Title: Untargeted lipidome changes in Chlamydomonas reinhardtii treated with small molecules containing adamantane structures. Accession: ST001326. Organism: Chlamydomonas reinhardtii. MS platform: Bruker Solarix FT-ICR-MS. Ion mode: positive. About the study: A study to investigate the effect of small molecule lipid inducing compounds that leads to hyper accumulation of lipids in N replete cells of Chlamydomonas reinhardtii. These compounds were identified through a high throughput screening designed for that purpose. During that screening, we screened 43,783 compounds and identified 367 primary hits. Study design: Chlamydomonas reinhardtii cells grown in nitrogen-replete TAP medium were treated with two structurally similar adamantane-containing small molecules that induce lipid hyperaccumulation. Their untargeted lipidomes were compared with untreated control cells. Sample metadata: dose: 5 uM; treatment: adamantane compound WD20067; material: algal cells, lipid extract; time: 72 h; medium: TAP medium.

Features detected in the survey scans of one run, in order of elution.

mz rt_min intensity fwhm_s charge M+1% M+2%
646.884 0.10 2.6e6 5 - - -
1936.504 0.12 5.6e6 3 - - -
646.844 0.16 2.3e6 3 - - -
1928.199 0.17 3.9e6 5 - - -
1940.724 0.18 4.1e6 5 - - -
646.801 0.18 2.6e6 3 - - -
1944.932 0.18 2.5e6 5 - - -
647.266 0.18 2.2e6 12 - - -
646.747 0.26 2.8e6 5 - - -
646.819 0.30 2.2e6 5 - - -
1932.337 0.33 5.3e6 37 - - -
646.890 0.39 2.5e6 5 - - -
1936.512 0.42 5.7e6 29 - - -
646.109 0.54 2.3e6 5 - - -
1944.915 0.55 2.7e6 29 - - -
1928.179 0.57 4.1e6 29 - - -
1924.040 0.64 2.8e6 29 - - -
646.383 0.64 2.4e6 4 - - -
1940.707 0.65 4.4e6 29 - - -
646.222 0.76 2.1e6 7 - - -
1936.498 0.84 5.7e6 14 - - -
646.233 0.90 2.7e6 4 - - -
646.699 0.90 2.0e6 5 - - -
645.767 0.90 2.0e6 4 - - -
1928.166 0.95 4.2e6 14 - - -
1944.854 1.01 2.8e6 4 - - -
1923.976 1.03 2.8e6 4 - - -
1944.861 1.12 2.7e6 6 - - -
1923.983 1.15 2.8e6 6 - - -
646.234 1.16 2.4e6 15 - - -
646.658 1.20 2.2e6 7 - - -
645.724 1.21 2.2e6 5 - - -
646.309 1.25 2.0e6 5 - - -
646.747 1.30 2.1e6 6 - - -
646.693 1.31 2.2e6 5 - - -
1936.462 1.34 5.8e6 7 - - -
1940.655 1.34 4.5e6 7 - - -
646.243 1.37 2.0e6 4 - - -
1940.695 1.39 4.6e6 41 - - -
1928.167 1.46 4.2e6 41 - - -
